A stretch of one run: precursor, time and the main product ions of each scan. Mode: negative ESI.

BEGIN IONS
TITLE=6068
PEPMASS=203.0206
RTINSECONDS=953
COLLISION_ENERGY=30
129.020 62
130.017 161
157.015 319
158.011 999
END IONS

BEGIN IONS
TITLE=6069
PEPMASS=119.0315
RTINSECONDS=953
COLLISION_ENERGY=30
50.840 874
55.982 925
56.824 834
72.312 981
77.969 854
89.745 999
END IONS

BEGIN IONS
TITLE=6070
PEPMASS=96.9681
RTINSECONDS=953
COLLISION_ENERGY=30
78.957 999
79.956 39
END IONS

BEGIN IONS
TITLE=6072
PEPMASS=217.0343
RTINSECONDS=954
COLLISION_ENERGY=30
86.009 67
87.005 64
130.015 6
131.012 9
133.009 7
143.035 17
144.032 49
171.030 57
172.027 191
183.058 5
199.022 28
200.019 33
217.033 999
END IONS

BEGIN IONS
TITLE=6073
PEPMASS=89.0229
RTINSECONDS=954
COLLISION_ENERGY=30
70.593 294
73.421 85
75.420 82
77.099 83
89.023 999
END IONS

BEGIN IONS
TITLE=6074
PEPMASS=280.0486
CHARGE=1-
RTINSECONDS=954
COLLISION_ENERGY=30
82.017 84
96.959 116
109.942 79
126.074 95
129.018 95
130.015 558
131.012 999
133.016 164
148.026 325
149.024 593
170.988 95
192.987 138
217.033 241
218.031 752
219.027 444
233.043 89
240.988 160
260.996 138
END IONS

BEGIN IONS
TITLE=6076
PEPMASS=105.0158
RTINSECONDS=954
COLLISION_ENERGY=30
70.821 999
89.110 379
89.816 319
97.716 566
END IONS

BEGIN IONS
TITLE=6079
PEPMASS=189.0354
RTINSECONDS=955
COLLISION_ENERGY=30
57.997 354
58.993 540
72.944 67
100.952 999
101.951 456
104.020 87
125.000 69
144.942 421
145.941 301
END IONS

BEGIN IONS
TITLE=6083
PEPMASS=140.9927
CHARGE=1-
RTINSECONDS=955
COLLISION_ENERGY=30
63.546 508
71.473 999
75.190 592
75.820 497
76.645 513
128.127 516
135.760 514
END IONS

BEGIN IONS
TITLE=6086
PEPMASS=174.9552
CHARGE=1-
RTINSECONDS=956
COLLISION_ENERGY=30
111.005 26
118.965 91
146.959 999
154.992 51
160.975 113
174.955 134
END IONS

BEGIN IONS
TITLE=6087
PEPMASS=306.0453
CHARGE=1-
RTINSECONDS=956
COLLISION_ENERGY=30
130.015 147
131.012 211
145.027 40
173.027 154
174.022 939
175.019 999
234.184 194
243.031 50
244.029 144
245.023 65
261.044 70
262.039 173
263.035 103
266.988 66
287.040 244
288.034 777
289.032 274
306.048 35
END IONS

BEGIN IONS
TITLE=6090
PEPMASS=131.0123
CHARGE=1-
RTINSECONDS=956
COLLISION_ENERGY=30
54.969 852
124.135 999
127.172 751
131.012 978
END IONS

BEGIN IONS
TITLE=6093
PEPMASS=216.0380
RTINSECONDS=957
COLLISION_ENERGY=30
85.013 39
86.008 112
87.005 45
113.003 13
130.015 12
133.009 16
143.035 50
151.035 12
152.996 29
166.992 12
170.033 23
171.030 178
176.997 13
194.989 13
197.003 13
198.027 13
199.022 57
216.039 999
END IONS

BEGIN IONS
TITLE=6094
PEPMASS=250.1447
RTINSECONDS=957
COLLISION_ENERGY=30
103.000 8
105.016 10
119.031 5
174.022 7
175.020 38
182.988 7
189.034 9
203.014 45
204.941 13
210.999 8
217.036 5
218.031 34
219.027 21
221.027 7
230.988 10
232.048 48
233.042 23
250.144 999
END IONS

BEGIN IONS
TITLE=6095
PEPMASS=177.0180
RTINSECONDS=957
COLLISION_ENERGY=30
92.994 772
103.919 83
113.001 999
130.017 115
131.013 497
132.012 801
141.867 100
144.031 79
145.028 142
177.017 361
END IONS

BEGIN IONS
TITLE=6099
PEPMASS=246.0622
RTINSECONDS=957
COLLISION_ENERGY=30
71.923 41
101.021 71
112.984 41
115.019 63
130.992 43
173.027 228
176.997 68
180.988 97
200.025 104
201.022 228
204.988 108
206.987 58
216.039 52
217.033 107
218.030 133
219.027 93
226.992 41
246.063 999
END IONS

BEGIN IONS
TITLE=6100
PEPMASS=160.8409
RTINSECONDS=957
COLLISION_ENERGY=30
99.043 39
105.016 41
105.850 17
116.927 40
120.989 20
131.983 62
132.980 106
140.995 24
154.979 17
157.937 22
158.936 40
160.840 999
END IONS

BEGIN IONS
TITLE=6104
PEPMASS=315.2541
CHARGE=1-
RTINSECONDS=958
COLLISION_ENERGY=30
59.012 31
112.984 16
191.012 10
211.017 11
231.806 10
269.211 18
274.992 12
297.243 54
313.236 13
315.255 999
END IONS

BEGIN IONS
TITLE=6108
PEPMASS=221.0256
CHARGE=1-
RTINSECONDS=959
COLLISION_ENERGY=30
89.004 172
92.994 22
103.919 37
130.017 37
131.012 126
137.000 28
144.031 26
145.029 112
154.992 57
174.024 284
175.019 999
176.017 95
177.912 21
184.878 24
185.874 69
191.014 61
193.031 23
203.015 30
END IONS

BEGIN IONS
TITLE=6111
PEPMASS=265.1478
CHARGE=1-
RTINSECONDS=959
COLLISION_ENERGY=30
68.994 5
96.958 173
103.000 9
112.984 17
131.012 34
133.016 25
175.019 7
204.991 6
216.990 6
219.026 51
221.030 12
233.040 5
244.983 10
247.021 9
265.148 999
END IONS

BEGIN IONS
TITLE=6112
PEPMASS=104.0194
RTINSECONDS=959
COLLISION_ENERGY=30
56.718 908
64.491 949
72.130 999
END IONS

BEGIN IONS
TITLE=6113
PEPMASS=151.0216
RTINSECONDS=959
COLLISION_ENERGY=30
92.928 49
104.019 158
105.016 999
130.017 71
131.012 333
136.016 32
151.019 51
END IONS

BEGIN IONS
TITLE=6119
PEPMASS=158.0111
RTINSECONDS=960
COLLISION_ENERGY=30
68.994 20
87.005 22
92.994 27
97.064 25
102.987 53
112.005 26
113.060 26
114.987 84
129.020 106
130.015 999
131.012 997
148.026 20
158.011 245
END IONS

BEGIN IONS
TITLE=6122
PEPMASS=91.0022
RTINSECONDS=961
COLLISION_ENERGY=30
71.670 999
72.654 372
END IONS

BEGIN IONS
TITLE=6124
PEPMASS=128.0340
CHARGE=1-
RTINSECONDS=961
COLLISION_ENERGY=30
65.422 293
68.516 235
70.559 999
124.162 273
128.034 858
END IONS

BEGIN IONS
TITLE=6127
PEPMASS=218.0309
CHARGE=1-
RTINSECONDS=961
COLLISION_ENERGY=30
86.008 21
87.005 57
143.035 5
144.031 37
145.028 33
171.030 12
172.027 121
173.023 115
200.019 19
201.016 14
218.031 999
END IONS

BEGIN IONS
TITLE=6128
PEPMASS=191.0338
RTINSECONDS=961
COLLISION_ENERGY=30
58.993 54
87.924 48
102.947 999
103.919 57
130.015 27
146.937 344
170.986 26
END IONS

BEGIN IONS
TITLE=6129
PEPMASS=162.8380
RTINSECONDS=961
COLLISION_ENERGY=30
89.003 59
92.995 37
101.004 22
116.998 31
118.991 235
130.015 40
131.012 48
142.991 56
156.168 21
162.838 999
END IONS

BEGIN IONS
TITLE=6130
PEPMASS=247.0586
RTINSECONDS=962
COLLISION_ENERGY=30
101.021 99
102.004 84
103.000 90
130.015 117
130.991 92
173.027 427
174.024 698
176.997 143
184.002 90
201.022 602
202.017 906
206.985 78
217.033 173
218.031 358
219.029 232
220.029 158
226.992 111
247.058 999
END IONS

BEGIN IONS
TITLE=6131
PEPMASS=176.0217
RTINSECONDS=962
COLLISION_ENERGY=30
57.931 36
72.942 47
91.099 38
92.994 254
101.053 37
113.001 275
118.965 116
130.017 98
131.014 130
146.011 39
146.961 999
147.965 73
154.992 68
160.976 98
167.172 38
176.023 124
END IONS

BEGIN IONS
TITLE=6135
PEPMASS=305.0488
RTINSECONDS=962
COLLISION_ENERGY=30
129.020 55
130.017 181
131.013 138
145.028 97
173.027 370
174.024 999
175.019 469
220.983 72
234.187 177
243.030 98
244.028 106
244.983 59
261.044 133
262.039 172
264.988 62
286.041 126
287.039 524
288.033 424
END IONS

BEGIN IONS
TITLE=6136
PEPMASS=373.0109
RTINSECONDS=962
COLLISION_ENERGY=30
1354.668 938
1673.022 999
2025.440 965
END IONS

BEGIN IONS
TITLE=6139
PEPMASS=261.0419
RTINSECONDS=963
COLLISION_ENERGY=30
129.020 255
130.017 999
131.012 602
216.038 20
217.033 182
218.031 263
219.026 36
242.035 21
243.031 103
244.025 87
261.043 100
END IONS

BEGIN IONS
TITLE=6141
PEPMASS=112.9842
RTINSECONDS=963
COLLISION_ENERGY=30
68.994 999
70.943 30
112.985 51
END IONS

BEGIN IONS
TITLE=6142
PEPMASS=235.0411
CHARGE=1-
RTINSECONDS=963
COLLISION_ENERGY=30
89.003 146
102.004 153
103.000 999
130.017 87
131.012 108
151.000 88
159.007 140
170.986 88
173.027 83
174.024 172
188.040 350
189.036 844
194.986 90
214.996 179
216.039 85
217.033 462
218.031 689
235.045 187
END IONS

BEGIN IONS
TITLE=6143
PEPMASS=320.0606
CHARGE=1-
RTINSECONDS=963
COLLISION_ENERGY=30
130.017 315
131.012 359
145.028 128
174.022 960
175.019 999
188.039 538
189.036 563
214.994 204
216.990 129
245.023 136
258.042 135
275.057 138
276.055 216
288.034 252
298.992 156
301.052 276
302.050 997
303.048 432
END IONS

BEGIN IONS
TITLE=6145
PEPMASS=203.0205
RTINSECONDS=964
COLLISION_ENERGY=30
129.020 74
130.015 184
157.015 354
158.011 999
END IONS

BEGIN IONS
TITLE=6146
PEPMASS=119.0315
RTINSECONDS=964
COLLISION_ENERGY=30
61.410 745
63.635 669
72.151 999
90.844 585
107.057 665
END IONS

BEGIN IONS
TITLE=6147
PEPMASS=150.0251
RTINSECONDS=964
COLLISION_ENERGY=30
78.998 56
104.020 659
105.016 999
130.015 327
131.012 487
END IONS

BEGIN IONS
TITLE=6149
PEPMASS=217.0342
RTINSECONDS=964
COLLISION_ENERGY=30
85.013 7
86.008 64
87.005 57
143.035 23
144.031 63
152.994 6
171.030 77
172.027 204
174.042 5
199.022 13
200.019 31
217.033 999
END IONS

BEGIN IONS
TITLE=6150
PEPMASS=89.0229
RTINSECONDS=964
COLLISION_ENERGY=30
59.766 76
80.252 73
89.023 999
END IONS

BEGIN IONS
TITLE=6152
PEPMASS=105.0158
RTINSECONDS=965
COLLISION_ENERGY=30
50.356 288
59.804 282
61.630 274
70.819 999
86.412 319
87.021 291
END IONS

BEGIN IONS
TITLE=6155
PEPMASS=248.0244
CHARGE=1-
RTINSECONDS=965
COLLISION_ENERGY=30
103.000 133
130.015 54
131.012 74
173.027 128
174.024 862
175.019 563
184.001 146
201.021 245
202.020 999
203.014 653
217.036 131
218.031 326
219.027 236
220.030 164
221.027 110
226.995 56
228.990 112
231.052 64
END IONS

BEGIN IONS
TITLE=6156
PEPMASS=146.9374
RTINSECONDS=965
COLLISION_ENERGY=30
72.938 177
87.924 407
102.947 999
END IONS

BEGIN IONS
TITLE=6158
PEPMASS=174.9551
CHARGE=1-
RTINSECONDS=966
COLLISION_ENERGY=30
118.965 90
146.959 999
154.992 73
160.976 87
174.956 130
END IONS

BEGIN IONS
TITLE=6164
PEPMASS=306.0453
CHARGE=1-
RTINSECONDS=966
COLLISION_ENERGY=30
130.015 131
131.012 203
145.028 66
173.027 126
174.024 923
175.019 999
199.169 335
218.031 45
234.184 122
244.030 109
245.023 47
261.044 35
262.038 175
263.034 89
266.987 110
287.039 231
288.034 650
289.033 197
END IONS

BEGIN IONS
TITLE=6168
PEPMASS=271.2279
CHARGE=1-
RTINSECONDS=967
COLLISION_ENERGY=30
69.898 28
162.998 7
186.997 13
196.780 5
204.988 10
210.999 11
227.200 9
231.005 7
243.031 7
250.991 6
253.219 8
269.211 5
271.229 999
END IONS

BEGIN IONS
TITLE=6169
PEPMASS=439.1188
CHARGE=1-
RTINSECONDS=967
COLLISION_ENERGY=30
185.060 25
197.061 37
210.996 12
232.282 13
261.092 16
289.090 65
315.005 13
365.119 47
367.132 17
378.981 13
439.121 999
END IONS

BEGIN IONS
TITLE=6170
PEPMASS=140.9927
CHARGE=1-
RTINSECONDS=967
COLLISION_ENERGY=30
53.504 280
68.884 250
70.445 999
83.875 272
90.754 263
92.268 299
END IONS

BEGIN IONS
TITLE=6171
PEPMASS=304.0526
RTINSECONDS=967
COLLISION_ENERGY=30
129.020 114
130.016 258
131.012 97
144.033 135
145.028 162
172.030 125
173.027 873
174.024 999
175.019 188
234.188 227
243.031 152
244.983 97
258.042 104
260.046 97
261.043 182
264.992 119
286.041 408
287.040 695
END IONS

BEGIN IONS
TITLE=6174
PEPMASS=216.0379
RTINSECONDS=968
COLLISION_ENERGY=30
70.876 11
85.013 27
86.009 125
87.005 68
129.020 14
130.015 14
143.035 57
152.996 31
170.033 20
171.031 251
176.997 12
197.001 26
198.027 22
199.022 53
216.039 999
END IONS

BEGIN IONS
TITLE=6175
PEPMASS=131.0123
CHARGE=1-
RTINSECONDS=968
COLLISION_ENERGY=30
50.718 485
131.012 999
END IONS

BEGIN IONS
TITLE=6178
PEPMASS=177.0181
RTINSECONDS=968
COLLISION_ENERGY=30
62.987 98
65.887 74
92.995 814
113.001 999
130.015 147
131.014 412
132.012 679
138.878 71
141.867 141
177.017 360
END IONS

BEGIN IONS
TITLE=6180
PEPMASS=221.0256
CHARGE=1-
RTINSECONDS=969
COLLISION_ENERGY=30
70.978 44
89.004 177
92.994 27
103.919 55
130.017 45
131.012 153
144.031 34
145.029 134
154.992 55
173.025 27
174.024 401
175.019 999
176.017 88
177.844 24
185.875 119
190.019 24
191.014 67
203.015 30
END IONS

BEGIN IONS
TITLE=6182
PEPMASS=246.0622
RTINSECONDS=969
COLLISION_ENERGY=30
87.005 65
101.021 68
115.019 50
130.991 31
172.030 44
173.027 240
176.997 45
180.989 104
200.025 63
201.022 272
204.988 101
206.987 45
217.035 117
218.031 182
219.027 80
224.994 29
226.995 42
246.063 999
END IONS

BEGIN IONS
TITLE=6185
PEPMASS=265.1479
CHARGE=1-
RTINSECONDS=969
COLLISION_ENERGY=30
68.994 6
96.958 178
103.000 7
112.984 13
131.012 24
133.016 20
175.019 9
218.031 7
219.027 37
221.030 5
244.983 10
247.025 7
265.148 999
END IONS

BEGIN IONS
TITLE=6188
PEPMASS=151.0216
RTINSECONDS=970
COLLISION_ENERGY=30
92.928 57
104.020 151
105.016 999
130.015 86
131.012 283
END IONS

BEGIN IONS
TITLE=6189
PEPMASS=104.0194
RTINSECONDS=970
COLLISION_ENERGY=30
54.225 316
70.733 999
75.380 265
91.840 260
97.724 329
END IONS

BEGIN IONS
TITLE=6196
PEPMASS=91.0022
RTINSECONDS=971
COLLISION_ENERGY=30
70.760 742
71.977 999
77.672 783
79.335 793
82.083 761
82.265 749
END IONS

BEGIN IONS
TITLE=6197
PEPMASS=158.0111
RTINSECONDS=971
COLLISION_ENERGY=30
86.009 21
87.005 34
92.994 21
102.987 46
112.005 30
114.988 78
129.020 108
130.017 963
131.012 999
144.999 23
148.026 23
149.022 22
158.011 237
END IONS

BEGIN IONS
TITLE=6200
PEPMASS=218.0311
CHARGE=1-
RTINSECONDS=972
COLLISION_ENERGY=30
86.009 30
87.005 57
135.006 5
143.036 5
144.031 41
145.028 41
171.030 15
172.027 125
173.022 130
199.022 7
200.020 20
201.016 12
218.031 999
END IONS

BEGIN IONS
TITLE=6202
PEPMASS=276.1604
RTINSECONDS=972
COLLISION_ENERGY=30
129.020 50
130.017 639
131.012 999
143.035 24
144.031 304
145.028 448
192.990 34
231.051 44
232.047 266
233.043 157
234.188 35
244.025 48
245.023 23
257.046 26
258.041 93
259.039 34
276.159 823
END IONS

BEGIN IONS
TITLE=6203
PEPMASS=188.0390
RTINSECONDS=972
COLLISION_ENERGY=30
51.895 87
57.997 163
58.993 138
71.925 113
74.971 68
85.928 102
100.952 999
116.995 77
123.004 115
125.097 119
128.996 77
144.942 459
149.001 83
166.992 157
END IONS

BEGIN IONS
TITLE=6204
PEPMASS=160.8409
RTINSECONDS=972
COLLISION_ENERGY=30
57.033 26
59.012 22
88.008 17
99.043 37
101.023 28
103.988 29
105.016 59
109.116 15
115.988 19
116.927 40
120.989 27
130.017 31
131.012 35
131.983 39
132.980 100
158.936 29
160.840 999
END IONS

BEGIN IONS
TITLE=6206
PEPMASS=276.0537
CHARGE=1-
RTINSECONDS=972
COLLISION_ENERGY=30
129.020 76
130.015 673
131.012 999
143.035 25
144.031 343
145.028 483
192.988 41
231.052 66
232.048 262
233.043 171
234.185 36
244.026 49
257.046 21
258.041 86
259.039 35
END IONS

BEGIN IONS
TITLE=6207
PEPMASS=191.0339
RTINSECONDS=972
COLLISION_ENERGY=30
58.993 51
69.970 20
87.924 51
102.947 999
103.919 47
130.015 27
146.937 327
END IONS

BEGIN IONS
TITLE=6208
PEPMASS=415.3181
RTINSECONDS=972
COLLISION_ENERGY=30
86.890 51
102.054 999
131.897 71
271.001 82
310.987 59
311.305 115
327.167 196
371.060 75
374.996 60
383.037 94
397.056 152
398.048 116
END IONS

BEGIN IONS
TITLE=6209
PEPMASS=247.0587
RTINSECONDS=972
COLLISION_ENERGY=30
87.005 89
101.021 87
102.004 87
103.000 98
130.991 65
173.027 418
174.022 719
176.997 81
184.002 69
201.022 501
202.018 999
206.987 63
217.033 176
218.031 284
219.027 176
220.030 125
226.992 162
247.058 965
END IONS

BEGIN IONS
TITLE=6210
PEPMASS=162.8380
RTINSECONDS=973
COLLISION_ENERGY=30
72.950 17
84.065 13
89.003 46
92.994 22
118.992 191
121.070 16
130.017 39
131.012 47
142.991 77
144.031 32
162.838 999
END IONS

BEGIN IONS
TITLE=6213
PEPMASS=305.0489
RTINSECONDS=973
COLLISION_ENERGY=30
130.017 146
131.012 106
145.029 85
155.144 53
173.027 335
174.024 999
175.019 461
216.987 43
234.184 133
243.031 76
244.029 74
244.983 73
261.044 100
262.038 160
264.988 59
286.042 145
287.039 502
288.034 399
END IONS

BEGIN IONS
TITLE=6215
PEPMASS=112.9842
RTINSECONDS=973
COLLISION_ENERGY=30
68.994 999
70.724 37
112.984 45
END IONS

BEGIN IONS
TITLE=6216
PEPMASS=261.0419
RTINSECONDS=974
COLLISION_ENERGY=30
129.020 258
130.017 999
131.012 595
216.038 30
217.033 187
218.031 248
219.026 37
243.031 101
244.026 85
261.044 99
END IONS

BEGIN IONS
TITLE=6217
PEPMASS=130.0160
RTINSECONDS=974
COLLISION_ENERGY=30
71.460 999
76.898 659
87.300 695
99.826 567
111.919 674
130.017 981
END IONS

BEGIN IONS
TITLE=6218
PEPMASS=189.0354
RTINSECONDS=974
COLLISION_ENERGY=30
57.997 186
58.993 481
66.890 46
85.928 69
100.952 999
101.951 368
104.020 115
130.017 48
143.864 62
144.015 62
144.943 380
145.941 210
149.001 53
169.008 55
END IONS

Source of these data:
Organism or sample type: Homo sapiens
Acquired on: Agilent 6545 QTOF
Sample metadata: strain: MDA-MB-231; genotype: control (empty vector); extract: 80% methanol; material: breast cancer cells; chromatography: Reversed phase; Agilent InfityLab Poroshell 120 SB-C18 (100 x 2.1mm, 2.7um)
Dataset: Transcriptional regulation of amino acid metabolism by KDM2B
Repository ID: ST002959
